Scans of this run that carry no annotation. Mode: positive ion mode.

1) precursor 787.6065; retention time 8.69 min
#mass, INTENSITY
184.0736, 999
605.5516, 121
146.9825, 107
784.5684, 98
603.5338, 93
185.0768, 59
86.0971, 47
600.5051, 38
604.5319, 35
601.5027, 35
725.5038, 34
606.5563, 31
579.5267, 30
724.4958, 24

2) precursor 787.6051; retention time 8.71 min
#mass, INTENSITY
184.0737, 999
605.5511, 174
146.9819, 130
603.5371, 83
784.5786, 67
185.0785, 61
606.5545, 57
601.5092, 50
725.4968, 47
785.5841, 40
604.5401, 31
783.5645, 29
600.5071, 28
724.4962, 27

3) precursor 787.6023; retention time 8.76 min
#mass, INTENSITY
184.0740, 999
605.5475, 168
784.5817, 102
146.9825, 100
185.0771, 92
603.5353, 83
606.5520, 57
725.4987, 51
601.5084, 42
783.5782, 31
787.6008, 30
785.5786, 30
578.5258, 29
600.5051, 28

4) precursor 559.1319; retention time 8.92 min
#mass, INTENSITY
559.1315, 999
559.4211, 92

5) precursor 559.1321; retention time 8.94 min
#mass, INTENSITY
559.1309, 999
559.5169, 37
559.4205, 34

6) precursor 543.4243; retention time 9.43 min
#mass, INTENSITY
543.4242, 999
540.5461, 48

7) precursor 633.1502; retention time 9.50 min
#mass, INTENSITY
633.1503, 999
357.0673, 24
301.0657, 12
299.0637, 11
226.9500, 9
355.0682, 7
361.0292, 6

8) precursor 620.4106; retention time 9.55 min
#mass, INTENSITY
540.0053, 999
620.4114, 570
477.9897, 281
558.0142, 238
393.9676, 218
475.9948, 215
413.9776, 172
331.9512, 160
455.9841, 123
311.9500, 122
289.9380, 122
415.9774, 116
541.0063, 106
309.9509, 87

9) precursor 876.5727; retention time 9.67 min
#mass, INTENSITY
808.5831, 999
809.5843, 509
749.5161, 304
146.9820, 269
750.5036, 189
625.5201, 187
810.5903, 154
603.5298, 100
626.5181, 97
757.5247, 68
811.5917, 47

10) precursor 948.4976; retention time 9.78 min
#mass, INTENSITY
808.5836, 999
809.5926, 675
749.5087, 297
625.5220, 229
146.9830, 224
750.5087, 222
810.5914, 202
626.5209, 130
782.5691, 121
603.5307, 96
751.5140, 71
604.5406, 66
627.5255, 60
184.0722, 53

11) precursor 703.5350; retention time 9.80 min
#mass, INTENSITY
703.5361, 999
184.0745, 148
313.2742, 126
339.2863, 54
699.9766, 50

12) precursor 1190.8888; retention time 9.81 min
#mass, INTENSITY
808.5826, 999
184.0735, 695
809.5809, 565
782.5660, 308
749.5099, 222
786.6083, 184
783.5703, 178
787.6002, 161
146.9806, 157
625.5108, 149
750.5215, 142
810.5799, 115
599.5044, 96
784.5742, 75

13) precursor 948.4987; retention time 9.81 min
#mass, INTENSITY
808.5850, 999
809.5828, 739
146.9815, 405
749.5081, 348
750.5143, 227
625.5164, 224
810.5979, 182
626.5211, 116
782.5794, 94
184.0732, 76
627.5380, 76
603.5312, 70
948.5099, 62
811.6014, 50

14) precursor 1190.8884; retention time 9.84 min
#mass, INTENSITY
808.5843, 999
184.0729, 559
809.5883, 431
749.5141, 252
782.5720, 237
786.5995, 220
787.6081, 173
146.9803, 168
810.5870, 143
783.5605, 136
625.5167, 126
750.5148, 118
626.5159, 89
599.5025, 84

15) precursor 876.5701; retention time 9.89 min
#mass, INTENSITY
808.5831, 999
809.5881, 535
749.5095, 402
146.9834, 231
625.5198, 209
810.5927, 149
750.5108, 133
603.5417, 98
626.5245, 82
751.5251, 55
627.5295, 41
604.5303, 35
816.5820, 34
305.9850, 31

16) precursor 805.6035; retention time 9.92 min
#mass, INTENSITY
749.5095, 999
146.9819, 986
625.5176, 981
603.5356, 474
626.5196, 321
750.5115, 301
805.6044, 193
604.5392, 152
184.0725, 122
86.0974, 96
751.5175, 86
465.2351, 72
627.5294, 54
164.9925, 53

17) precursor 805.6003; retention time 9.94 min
#mass, INTENSITY
146.9820, 999
749.5079, 900
625.5175, 882
603.5350, 501
626.5203, 360
750.5107, 290
184.0743, 173
805.6019, 143
604.5378, 114
465.2386, 73
86.0976, 62
627.5251, 57
164.9914, 44
751.5163, 38

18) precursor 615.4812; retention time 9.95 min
#mass, INTENSITY
615.4798, 999
613.4673, 45
612.9203, 31

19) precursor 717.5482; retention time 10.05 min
#mass, INTENSITY
717.5504, 999
184.0705, 62
226.9530, 41

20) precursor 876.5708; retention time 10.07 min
#mass, INTENSITY
808.5820, 999
809.5865, 499
749.5077, 361
146.9821, 344
625.5170, 212
750.5141, 170
626.5195, 133
603.5322, 124
810.5893, 111
605.5384, 49
751.5204, 38
811.5945, 35
86.0980, 35

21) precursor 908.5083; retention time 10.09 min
#mass, INTENSITY
305.9801, 999
908.5047, 519
306.9838, 152
808.5827, 143
146.9815, 93
303.9846, 87
723.4913, 71
774.5380, 70
625.5060, 57
307.9833, 55
906.5159, 53
749.4969, 49
783.5612, 47

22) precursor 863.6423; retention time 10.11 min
#mass, INTENSITY
863.6438, 999
808.5834, 842
749.5032, 290
809.5812, 257
146.9840, 246
625.5123, 157
750.5041, 101
603.5309, 98
626.5205, 81
810.5798, 68
208.0031, 61
861.6276, 55

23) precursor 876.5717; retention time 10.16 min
#mass, INTENSITY
808.5820, 999
809.5875, 546
749.5118, 399
146.9817, 221
625.5179, 198
750.5134, 155
810.5902, 131
626.5150, 95
603.5440, 84
604.5486, 32
816.5997, 31
751.5095, 30
811.5913, 29

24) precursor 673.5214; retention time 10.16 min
#mass, INTENSITY
673.5251, 999
671.5005, 114
200.9519, 67
585.5242, 38

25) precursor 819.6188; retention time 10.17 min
#mass, INTENSITY
819.6153, 999
184.0740, 370
757.5138, 311
146.9819, 271
758.5142, 158
817.5882, 154
816.5954, 144
759.5266, 99
633.5073, 62
634.5233, 57

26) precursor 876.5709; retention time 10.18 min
#mass, INTENSITY
808.5852, 999
809.5884, 479
749.5101, 359
146.9823, 296
625.5190, 219
750.5158, 179
810.5935, 113
626.5319, 98
603.5356, 97
604.5411, 62
751.5045, 43
200.9508, 36
465.2319, 31

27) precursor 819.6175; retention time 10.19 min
#mass, INTENSITY
819.6142, 999
184.0741, 332
757.5157, 306
816.5844, 234
146.9817, 226
758.5114, 143
817.5905, 143
816.0696, 83
185.0762, 74
634.5263, 51
631.5652, 50

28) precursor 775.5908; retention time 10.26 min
#mass, INTENSITY
775.5899, 999
184.0740, 205
200.9533, 72
773.5998, 48

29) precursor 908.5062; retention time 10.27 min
#mass, INTENSITY
305.9810, 999
908.5100, 519
306.9827, 149
808.5897, 90
303.9830, 75
146.9816, 72
226.9487, 65
774.5364, 61
307.9801, 55

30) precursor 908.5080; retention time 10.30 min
#mass, INTENSITY
305.9795, 999
908.5080, 571
306.9843, 151
808.5775, 95
774.5436, 65
905.5999, 51

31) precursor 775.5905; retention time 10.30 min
#mass, INTENSITY
775.5908, 999
200.9565, 113
773.5884, 94
184.0734, 81
631.5699, 58

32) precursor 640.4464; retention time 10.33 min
#mass, INTENSITY
640.4451, 999
200.9522, 69

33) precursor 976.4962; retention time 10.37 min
#mass, INTENSITY
808.5831, 999
809.5886, 639
749.5070, 289
625.5153, 277
146.9805, 214
810.5956, 150
750.4998, 141
626.5164, 116
603.5348, 84
782.5686, 62
147.9911, 53
226.9538, 50

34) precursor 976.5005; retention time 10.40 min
#mass, INTENSITY
808.5846, 999
809.5899, 554
749.5092, 307
146.9806, 225
750.5157, 192
625.5188, 153
810.5845, 128
626.5220, 115
465.2351, 68
603.5433, 61
782.5682, 53

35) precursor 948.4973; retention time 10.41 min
#mass, INTENSITY
808.5831, 999
809.5842, 532
749.5151, 368
146.9805, 345
810.5888, 322
625.5126, 242
750.5181, 177
782.5576, 165
184.0728, 160
603.5258, 147
626.5197, 133
723.4848, 70
811.5811, 55

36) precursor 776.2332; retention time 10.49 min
#mass, INTENSITY
184.0723, 999
774.5332, 751
355.0727, 533
200.9535, 503
356.0700, 487
223.0641, 433
226.9525, 405
285.0111, 376
336.9280, 347
299.0658, 322

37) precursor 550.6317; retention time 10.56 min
#mass, INTENSITY
550.6267, 999
184.8909, 55

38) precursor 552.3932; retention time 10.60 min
#mass, INTENSITY
550.6268, 999
552.3945, 301
184.8887, 49

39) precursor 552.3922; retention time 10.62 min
#mass, INTENSITY
550.6313, 999
552.3939, 450
184.8868, 60

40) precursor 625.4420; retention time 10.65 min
#mass, INTENSITY
622.0275, 999
623.0306, 219
625.4384, 124
540.0064, 86
558.0153, 46
393.9707, 40
477.9854, 39
413.9771, 34
352.8012, 28
415.9710, 26
475.9952, 25

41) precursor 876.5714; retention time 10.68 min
#mass, INTENSITY
808.5840, 999
809.5919, 487
749.5147, 349
625.5157, 195
146.9818, 171
603.5316, 137
810.5874, 134
750.5128, 132
626.5218, 104
873.6083, 102
874.1069, 86
751.5101, 69
216.9251, 55
86.0974, 53

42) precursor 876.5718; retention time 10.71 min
#mass, INTENSITY
808.5808, 999
809.5831, 644
749.5052, 309
625.5162, 296
750.5059, 223
146.9823, 206
810.5872, 169
603.5309, 85
626.5271, 83
226.9516, 82
200.9536, 75
811.5950, 69
604.5347, 68
216.9241, 64

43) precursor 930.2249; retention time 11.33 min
#mass, INTENSITY
930.2264, 999
226.9527, 159
216.9229, 132
420.8827, 78
808.5822, 64
352.9084, 60

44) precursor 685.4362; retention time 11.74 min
#mass, INTENSITY
685.4359, 999
216.9233, 9

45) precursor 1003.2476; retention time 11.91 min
#mass, INTENSITY
1003.2446, 999
226.9503, 83
216.9224, 80
808.5720, 74
429.0851, 53
359.0270, 50

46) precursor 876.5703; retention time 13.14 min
#mass, INTENSITY
808.5836, 999
809.5862, 530
749.5081, 403
146.9823, 287
625.5159, 268
750.5125, 164
810.5926, 138
626.5154, 112
603.5346, 88
751.5262, 29
604.5537, 28
86.0984, 27
465.2319, 25
216.9245, 25

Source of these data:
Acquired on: maXis
Sample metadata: run type: blank; method: C18 RP-UHPLC, positive ESI, maXis Impact
Title: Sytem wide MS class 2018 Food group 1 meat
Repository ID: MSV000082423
